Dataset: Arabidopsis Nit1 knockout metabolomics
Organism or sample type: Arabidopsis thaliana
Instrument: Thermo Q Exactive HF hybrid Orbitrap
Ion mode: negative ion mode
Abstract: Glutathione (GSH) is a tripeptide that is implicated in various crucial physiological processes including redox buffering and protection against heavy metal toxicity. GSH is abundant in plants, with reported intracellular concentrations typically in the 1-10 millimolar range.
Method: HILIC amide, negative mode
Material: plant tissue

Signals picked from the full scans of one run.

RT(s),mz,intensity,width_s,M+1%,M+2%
344,488.033,2.3e5,6,-,-
344,212.056,2.3e5,2,-,-
344,144.922,2.8e5,54,-,-
345,223.028,6.8e5,2,-,-
345,320.959,1.1e6,3,-,-
345,194.927,1.1e6,3,-,-
345,421.211,2.5e5,2,-,-
345,195.033,2.4e5,2,-,-
345,105.014,2.5e6,3,-,-
345,424.037,2.1e6,3,12,-
345,178.036,1.4e6,3,-,-
345,518.013,7.6e5,4,-,-
345,95.951,7.6e5,3,-,-
345,241.002,7.6e5,3,-,-
345,74.989,7.2e5,2,-,-
345,452.019,7.2e5,3,-,-
345,105.510,6.5e5,3,-,-
345,98.955,6.1e5,2,-,-
345,105.262,6.0e5,3,-,-
345,74.990,4.8e5,2,-,-
345,95.949,4.7e5,3,-,-
345,409.729,4.5e5,3,-,-
345,134.894,4.2e5,6,-,-
345,105.512,4.0e5,3,-,-
345,197.807,3.9e5,2,-,-
345,422.430,3.9e5,3,-,-
345,422.009,3.8e5,4,-,-
345,105.264,3.3e5,3,-,-
345,195.810,3.0e5,5,-,-
345,420.889,2.8e5,4,-,-
345,257.993,2.7e5,2,-,-
346,207.050,4.4e5,3,-,-
346,100.932,7.8e5,6,-,-
346,241.899,4.7e5,2,-,-
347,111.008,8.5e5,3,7,-
347,593.152,6.4e5,3,-,-
347,656.148,6.3e5,3,31,-
347,133.049,5.6e5,2,9,-
347,686.158,5.4e5,3,26,-
347,236.005,2.8e6,11,8,-
347,623.163,1.8e6,3,24,6
347,112.987,6.1e5,11,-,-
347,135.011,5.2e5,6,-,-
347,71.012,4.5e5,5,-,-
347,145.013,4.4e5,8,-,-
347,855.504,3.4e5,1,51,-
347,63.503,2.3e5,11,-,-
348,223.024,3.0e6,9,-,-
348,833.520,1.8e6,3,49,14
348,147.065,4.5e5,9,-,-
348,85.028,4.2e5,4,-,-
348,89.023,4.2e5,4,-,-
348,195.029,2.5e5,4,-,-
348,175.060,2.5e5,6,-,-
349,831.505,2.0e6,3,47,-
349,371.135,7.2e5,3,19,-
349,133.050,7.0e5,5,7,-
349,429.177,5.5e5,4,24,-
349,431.120,2.3e6,3,16,4
349,91.002,1.9e6,3,-,-
349,203.013,3.2e5,2,-,-
349,242.015,2.4e5,10,-,-
350,385.114,1.7e6,3,18,4
350,448.110,5.2e5,3,28,-
350,221.118,4.2e5,2,13,-
350,487.125,1.2e6,3,22,4
350,89.023,5.4e5,2,4,-
351,498.162,2.1e6,3,25,6
351,544.168,1.9e6,3,26,7
351,561.158,1.3e6,3,29,6
351,241.899,5.4e5,4,-,-
351,534.139,3.7e5,2,-,-
351,91.002,1.8e6,6,-,-
351,94.980,7.5e5,2,-,-
352,310.093,9.8e5,3,13,-
352,187.860,7.2e5,4,-,-
352,132.867,7.1e5,4,-,-
352,133.013,6.8e5,10,-,-
352,287.008,3.8e5,3,-,-
352,112.984,3.5e5,14,-,-
352,224.028,3.3e5,9,-,-
352,197.807,2.9e5,4,-,-
352,195.810,2.3e5,4,-,-
352,237.025,2.2e5,11,-,-
352,185.031,1.7e6,10,6,-
352,191.019,1.4e6,13,-,-
352,228.037,1.4e6,10,8,-
352,94.980,7.8e5,2,-,-
352,214.880,7.3e5,4,-,-
352,134.864,4.9e5,9,-,-
352,189.857,4.8e5,4,-,-
352,142.025,4.1e5,10,-,-
352,85.028,3.9e5,6,-,-
352,535.146,3.8e5,4,23,-
352,208.985,2.9e5,9,-,-
352,216.877,2.6e5,4,-,-
353,197.066,2.9e6,5,7,2
353,460.132,6.2e5,4,16,-
353,214.056,3.5e5,6,-,-
353,111.008,8.3e5,6,-,-
353,187.037,6.1e5,4,3,34
353,146.965,5.1e5,4,-,-
353,116.927,3.5e5,9,-,-
353,113.023,3.5e5,8,-,-
353,499.173,2.4e5,2,33,-
354,374.059,1.2e6,6,12,7
354,132.867,7.5e5,5,-,-
354,215.032,5.2e5,6,6,31
354,365.124,1.6e6,6,19,-
354,179.055,9.9e5,9,8,-
354,89.023,7.2e5,7,-,-
354,101.023,6.0e5,7,-,-
354,145.013,3.8e5,3,-,-
354,517.157,3.8e5,3,26,-
354,225.061,2.6e5,9,-,-
354,369.083,2.6e5,5,16,-
354,181.017,2.6e5,11,-,-
355,242.052,6.3e5,9,-,-
355,406.031,2.6e5,3,-,-
355,656.148,9.0e5,2,30,7
355,100.932,6.8e5,14,-,-
355,451.146,3.5e5,3,-,-
356,184.007,4.0e5,2,-,-
356,65.906,3.1e5,2,-,-
356,223.097,2.7e5,4,-,-
356,120.995,2.4e5,7,-,-
356,235.028,2.3e5,8,-,-
356,533.167,3.6e5,3,-,-
356,85.028,2.5e5,3,-,-
356,148.006,2.4e5,4,-,-
357,121.028,8.8e5,2,11,-
357,396.169,2.9e5,2,-,-
357,213.078,4.5e5,14,-,-
357,701.135,3.6e5,3,-,-
357,403.052,3.4e5,3,-,-
357,717.109,2.7e5,3,41,-
358,164.047,2.0e6,6,9,-
358,71.013,1.5e6,9,-,-
358,339.091,9.8e5,6,-,-
358,193.014,7.7e5,5,-,-
358,337.150,5.7e5,3,-,-
358,371.135,5.5e5,3,23,-
358,207.029,4.4e5,2,-,-
358,179.071,3.9e5,6,-,-
358,407.060,2.4e5,4,-,-
358,331.570,2.4e5,4,-,-
358,85.020,2.4e5,6,-,-
358,237.040,2.2e5,4,-,-
358,208.037,1.8e6,6,10,-
358,321.062,1.2e6,6,-,-
358,75.462,7.2e5,5,-,-
358,422.042,5.5e5,2,-,-
358,163.039,4.6e5,6,-,-
358,510.075,3.2e5,2,-,-
358,346.831,2.3e5,2,-,-
359,419.029,3.1e6,2,14,-
359,259.013,9.1e5,3,-,-
359,575.032,4.2e5,2,-,-
359,402.068,2.7e5,6,-,-
360,84.768,2.5e6,5,-,-
360,115.002,1.8e6,6,-,-
360,241.002,1.7e6,4,-,-
360,557.022,1.2e6,2,-,-
360,98.955,1.2e6,4,-,-
360,119.266,9.8e5,2,-,-
360,563.101,8.5e5,3,25,-
360,817.146,8.5e5,2,34,-
360,119.269,4.7e5,3,-,-
360,85.019,4.6e5,6,-,-
360,71.011,3.3e5,6,-,-
360,322.065,2.5e5,4,-,-
360,144.908,3.5e6,2,-,-
360,223.048,8.9e5,6,-,-
360,225.865,7.5e5,2,-,-
360,80.964,6.3e5,2,-,-
360,222.997,6.1e5,2,-,-
360,320.959,5.4e5,3,-,-
360,196.923,4.6e5,3,-,-
360,146.904,4.2e5,2,-,-
360,310.093,3.6e5,4,-,-
360,228.857,2.9e5,2,-,-
360,337.358,2.6e5,6,-,-
360,97.958,2.5e5,2,-,-
360,223.120,6.8e5,2,-,-
360,176.916,4.8e5,3,-,-
361,527.011,2.1e6,3,20,13
361,111.763,1.6e6,3,-,-
361,111.766,8.0e5,3,-,-
361,379.942,7.4e5,3,-,-
361,545.022,4.3e5,3,-,-
361,285.001,3.4e5,2,-,-
361,112.014,2.8e5,2,-,-
362,438.998,1.4e6,7,27,-
362,787.135,6.1e5,3,47,-
362,895.117,3.9e5,2,-,-
362,283.086,3.2e5,6,-,-
362,496.079,1.9e6,3,18,-
362,372.043,4.9e5,3,-,-
362,339.191,4.6e5,6,-,-
362,205.044,2.6e5,3,-,-
